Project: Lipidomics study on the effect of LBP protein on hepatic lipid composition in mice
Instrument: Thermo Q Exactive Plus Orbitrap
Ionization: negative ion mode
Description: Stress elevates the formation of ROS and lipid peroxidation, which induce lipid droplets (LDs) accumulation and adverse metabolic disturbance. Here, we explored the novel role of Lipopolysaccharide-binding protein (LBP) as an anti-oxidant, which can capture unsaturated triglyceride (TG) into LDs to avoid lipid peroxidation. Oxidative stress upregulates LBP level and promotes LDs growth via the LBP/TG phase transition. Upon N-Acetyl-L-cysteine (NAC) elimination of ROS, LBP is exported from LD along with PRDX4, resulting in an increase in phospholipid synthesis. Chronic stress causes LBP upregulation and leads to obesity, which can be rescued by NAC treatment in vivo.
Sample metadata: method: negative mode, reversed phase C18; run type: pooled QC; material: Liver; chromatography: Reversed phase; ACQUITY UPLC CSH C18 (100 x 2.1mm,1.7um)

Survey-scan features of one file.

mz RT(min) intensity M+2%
762.5631 10.67 7.6e5 -
902.5092 10.67 7.0e5 -
1604.1455 10.67 3.1e5 -
765.5230 10.67 1.7e5 -
1578.1368 10.70 8.6e5 53
213.0750 10.70 1.0e5 -
846.5735 10.72 7.0e5 -
214.4013 10.72 6.2e5 -
214.1570 10.72 5.4e5 -
796.5800 10.72 5.0e5 -
815.6245 10.72 4.1e5 -
214.4078 10.72 2.9e5 -
215.0182 10.72 1.7e5 -
756.5488 10.74 3.3e5 -
788.5775 10.74 2.6e5 -
227.0906 10.74 1.0e5 -
838.5926 10.77 6.3e5 -
878.5925 10.77 4.5e5 -
564.5056 10.77 3.9e5 -
1622.1263 10.77 2.2e5 -
741.5221 10.77 1.4e5 -
239.0906 10.77 9.1e4 -
770.5583 10.79 7.0e5 -
1518.0782 10.79 4.8e5 65
842.5276 10.79 4.0e5 -
1512.0846 10.79 3.6e5 -
800.5540 10.79 3.3e5 -
929.4659 10.79 3.1e5 -
255.1582 10.79 9.3e4 -
1508.0597 10.81 4.5e5 -
601.5124 10.81 3.9e5 -
1494.0781 10.81 3.6e5 -
840.5014 10.81 3.1e5 -
1283.0613 10.81 2.7e5 -
826.4964 10.81 2.4e5 -
1277.8024 10.81 1.9e5 -
870.4439 10.81 1.4e5 -
204.0283 10.81 1.2e5 -
712.5257 10.81 1.1e5 -
527.3917 10.81 1.1e5 -
211.0957 10.81 9.2e4 -
666.4287 10.83 1.0e6 -
574.4939 10.83 7.0e5 30
885.5444 10.83 6.5e5 -
872.4925 10.83 6.4e5 -
888.4649 10.83 4.8e5 -
800.4944 10.83 2.0e5 -
956.4533 10.83 1.2e5 -
390.8678 10.83 1.2e5 -
270.2137 10.83 9.4e4 -
878.5099 10.85 8.8e5 17
724.5244 10.85 5.3e5 21
818.5264 10.85 4.8e5 -
936.5886 10.85 4.6e5 -
803.5596 10.85 3.4e5 -
1261.8073 10.85 2.3e5 -
946.4973 10.85 2.2e5 -
940.4787 10.85 2.0e5 -
1487.8951 10.85 1.3e5 -
1251.7866 10.88 6.0e5 29
738.5047 10.88 2.9e5 -
714.5045 10.88 2.1e5 -
1233.7271 10.88 1.9e5 -
754.5340 10.88 1.7e5 -
239.0578 10.90 6.5e5 -
858.5749 10.90 4.7e5 -
1235.7938 10.90 4.5e5 -
762.5032 10.90 4.4e5 -
313.0763 10.90 2.9e5 -
888.6195 10.90 2.2e5 -
993.5804 10.90 2.2e5 -
840.5695 10.90 1.6e5 -
815.6268 10.90 1.6e5 -
927.5710 10.90 1.2e5 -
223.0265 10.92 8.5e5 -
835.5260 10.92 6.8e5 -
675.4722 10.92 5.3e5 -
902.5092 10.92 3.5e5 -
729.5081 10.92 3.4e5 -
248.9588 10.92 3.3e5 -
394.8880 10.92 3.2e5 -
242.9416 10.92 2.4e5 -
685.5012 10.92 2.0e5 -
326.9009 10.92 1.9e5 -
562.4889 10.92 1.7e5 -
1481.8839 10.92 1.6e5 -
896.4950 10.92 1.2e5 -
728.5095 10.92 1.2e5 -
333.1330 10.92 1.1e5 -
221.1530 10.92 1.0e5 -
669.4553 10.92 8.8e4 -
452.9199 10.92 8.8e4 -
226.9641 10.92 8.2e4 -
701.4873 10.95 3.7e5 39
898.5730 10.95 3.6e5 -
828.5695 10.95 3.1e5 -
764.5181 10.95 3.1e5 -
316.9456 10.95 2.3e5 -
872.5586 10.95 2.2e5 -
740.5192 10.95 1.8e5 -
852.5696 10.95 1.6e5 -
378.9159 10.95 1.5e5 -
851.5573 10.95 1.5e5 -
310.9289 10.95 1.5e5 -
797.5839 10.95 1.3e5 -
970.4970 10.95 1.2e5 -
258.9140 10.95 1.1e5 -
870.5431 10.95 1.1e5 -
384.9330 10.95 1.1e5 -
858.5187 10.95 1.0e5 -
299.9169 10.95 8.6e4 -
844.5436 10.97 7.3e5 -
916.5249 10.97 6.7e5 17
816.6076 10.97 5.8e5 -
710.4552 10.97 5.4e5 -
818.5663 10.97 4.7e5 -
618.5200 10.97 4.7e5 -
862.6028 10.97 3.9e5 -
866.6237 10.97 3.5e5 -
866.5818 10.97 2.6e5 -
912.5306 10.97 2.6e5 -
922.5739 10.97 2.0e5 -
909.5973 10.97 1.7e5 -
645.5393 10.97 1.6e5 -
755.5241 10.97 1.5e5 -
910.5108 10.97 1.5e5 -
864.5073 10.97 1.3e5 -
610.5385 10.97 1.3e5 -
838.5080 10.97 1.3e5 -
978.4947 10.97 1.1e5 -
585.4841 10.97 1.1e5 -
711.5160 10.97 1.1e5 -
966.5630 10.97 1.0e5 -
926.4793 10.97 1.0e5 -
900.4968 10.97 1.0e5 -
980.5178 10.97 9.0e4 -
563.5014 10.99 9.1e5 -
586.4938 10.99 6.4e5 28
678.4293 10.99 4.8e5 -
915.5941 10.99 2.7e5 -
613.5127 10.99 1.8e5 -
814.5928 10.99 1.5e5 -
762.5404 10.99 1.0e5 -
928.5247 11.01 6.0e5 18
810.5957 11.01 4.3e5 -
980.5768 11.01 3.9e5 -
932.6342 11.01 3.4e5 -
996.5100 11.01 2.3e5 -
922.5100 11.01 2.2e5 -
938.4797 11.01 1.8e5 -
850.5064 11.01 1.4e5 -
1592.1535 11.01 1.4e5 -
211.1507 11.01 1.3e5 -
834.5725 11.04 1.5e5 -
704.5201 11.04 1.3e5 -
316.2552 11.04 9.3e4 -
950.6049 11.06 7.1e5 18
974.6056 11.06 6.2e5 16
584.5230 11.06 4.5e5 -
674.5094 11.06 3.1e5 -
852.5113 11.06 2.2e5 -
1018.5927 11.06 1.7e5 -
1042.5954 11.06 1.3e5 -
1631.1711 11.06 1.2e5 -
1606.1665 11.06 1.1e5 -
1584.0867 11.06 1.0e5 -
883.5357 11.06 9.9e4 -
738.5392 11.06 9.9e4 -
920.4984 11.06 8.2e4 -
1538.1066 11.08 6.2e5 -
898.5083 11.08 5.1e5 -
972.5120 11.08 4.4e5 -
914.4805 11.08 3.8e5 -
826.5086 11.08 3.2e5 46
746.5454 11.08 2.9e5 -
866.5167 11.08 2.8e5 -
966.4960 11.08 2.8e5 -
1560.0893 11.08 2.7e5 -
982.4674 11.08 2.4e5 -
853.5213 11.08 2.1e5 -
666.4294 11.08 1.4e5 -
1040.4998 11.08 1.2e5 -
1580.1518 11.08 1.1e5 -
1034.4808 11.08 9.9e4 -
1536.0911 11.08 8.8e4 -
924.5893 11.10 7.2e5 -
865.5759 11.10 5.1e5 20
633.5541 11.10 1.0e5 -
229.1063 11.10 9.7e4 -
870.6175 11.13 4.1e5 16
1520.0946 11.13 2.7e5 -
891.5909 11.13 2.7e5 -
798.5230 11.13 2.1e5 -
1456.8785 11.13 2.0e5 -
1542.0757 11.13 1.6e5 -
390.9039 11.13 1.1e5 -
247.8079 11.13 1.1e5 -
1550.1028 11.13 9.4e4 -
1159.7127 11.15 6.9e5 24
880.4960 11.15 4.6e5 -
